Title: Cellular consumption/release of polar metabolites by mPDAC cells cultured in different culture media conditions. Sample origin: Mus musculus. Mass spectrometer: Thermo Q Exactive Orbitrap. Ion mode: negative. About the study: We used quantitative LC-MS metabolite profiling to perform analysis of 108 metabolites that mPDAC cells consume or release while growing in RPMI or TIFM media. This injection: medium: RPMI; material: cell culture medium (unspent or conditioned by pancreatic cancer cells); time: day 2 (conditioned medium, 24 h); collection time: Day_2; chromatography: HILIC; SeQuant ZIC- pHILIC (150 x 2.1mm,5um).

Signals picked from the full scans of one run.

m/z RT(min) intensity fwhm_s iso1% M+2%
113.000 7.98 2.8e4 73 - -
211.099 7.98 2.0e4 38 - -
106.004 7.98 2.0e4 32 - -
260.015 7.98 1.9e4 6 - -
118.070 8.00 8.2e4 15 - -
290.091 8.00 6.1e4 8 - -
276.014 8.00 6.0e4 13 - -
415.013 8.00 3.3e4 6 - -
122.026 8.00 2.9e4 8 - -
91.041 8.00 2.9e4 37 - -
416.009 8.02 1.2e5 6 - -
339.031 8.02 9.2e4 8 - -
340.028 8.02 4.9e4 8 - -
215.094 8.02 4.5e4 13 - -
354.035 8.02 4.4e4 5 - -
294.024 8.02 2.7e4 5 - -
115.054 8.02 2.5e4 6 - -
302.674 8.02 2.2e4 5 - -
285.123 8.04 2.0e5 20 - -
276.160 8.04 1.4e5 12 - -
120.067 8.04 6.5e4 21 - -
338.189 8.04 3.6e4 5 - -
450.265 8.04 2.1e4 5 - -
164.075 8.06 2.0e5 12 - -
553.818 8.06 5.4e4 6 - -
173.047 8.06 4.0e4 7 - -
244.966 8.06 3.6e4 29 - -
227.131 8.06 3.2e4 9 - -
502.107 8.08 6.5e4 8 - -
91.949 8.08 6.2e4 7 - -
85.196 8.08 3.0e4 9 - -
417.141 8.10 1.2e5 18 - -
115.004 8.10 4.4e4 15 - -
394.213 8.12 2.0e5 22 - -
477.241 8.12 1.2e5 12 - -
184.063 8.12 1.1e5 54 - -
183.969 8.12 9.5e4 46 - -
662.400 8.12 8.6e4 19 - -
138.971 8.12 7.1e4 61 - -
98.790 8.12 6.4e4 14 - -
80.040 8.12 5.7e4 12 - -
436.950 8.12 5.0e4 14 - -
173.091 8.12 4.6e4 16 - -
271.321 8.12 4.5e4 8 - -
108.137 8.12 4.2e4 18 - -
130.846 8.12 4.1e4 18 - -
93.443 8.12 4.0e4 7 - -
113.812 8.12 3.9e4 6 - -
114.935 8.12 3.5e4 26 - -
74.024 8.14 2.0e5 7 - -
218.054 8.14 1.9e5 22 - -
188.094 8.14 1.4e5 34 - -
102.057 8.14 1.4e5 18 - -
334.999 8.14 9.4e4 6 - -
147.031 8.14 9.1e4 56 - -
262.051 8.14 8.2e4 16 - -
140.073 8.14 7.8e4 40 - -
261.087 8.14 7.6e4 16 - -
294.403 8.14 7.5e4 13 - -
92.470 8.14 6.4e4 12 - -
222.052 8.14 6.3e4 16 - -
586.758 8.14 6.1e4 11 - -
162.539 8.14 6.0e4 14 - -
118.993 8.14 5.9e4 21 - -
98.804 8.14 5.5e4 7 - -
136.050 8.14 5.2e4 15 - -
166.995 8.14 5.0e4 20 - -
201.636 8.14 4.8e4 16 - -
75.477 8.14 4.4e4 8 - -
86.409 8.14 4.2e4 15 - -
85.250 8.14 4.1e4 12 - -
72.391 8.14 3.9e4 15 - -
82.637 8.14 3.9e4 20 - -
97.989 8.14 3.8e4 19 - -
221.079 8.14 3.7e4 8 - -
123.869 8.14 3.7e4 16 - -
141.648 8.14 3.7e4 7 - -
91.713 8.14 3.6e4 12 - -
78.090 8.14 3.5e4 15 - -
154.063 8.16 1.5e5 15 - -
282.036 8.16 1.4e5 22 - -
381.119 8.16 8.9e4 14 - -
523.372 8.16 8.2e4 18 - -
238.130 8.16 6.9e4 82 - -
753.657 8.16 6.8e4 8 - -
250.850 8.16 6.6e4 14 - -
98.810 8.16 6.1e4 11 - -
89.043 8.16 5.8e4 14 - -
224.255 8.16 5.2e4 6 - -
107.594 8.16 5.2e4 16 - -
146.692 8.16 5.1e4 16 - -
687.961 8.16 5.1e4 7 - -
165.602 8.16 4.9e4 18 - -
115.603 8.16 4.8e4 14 - -
149.316 8.16 4.7e4 16 - -
197.527 8.16 4.7e4 18 - -
155.718 8.16 4.7e4 16 - -
85.174 8.16 4.6e4 8 - -
315.170 8.16 4.5e4 11 - -
79.106 8.16 4.5e4 14 - -
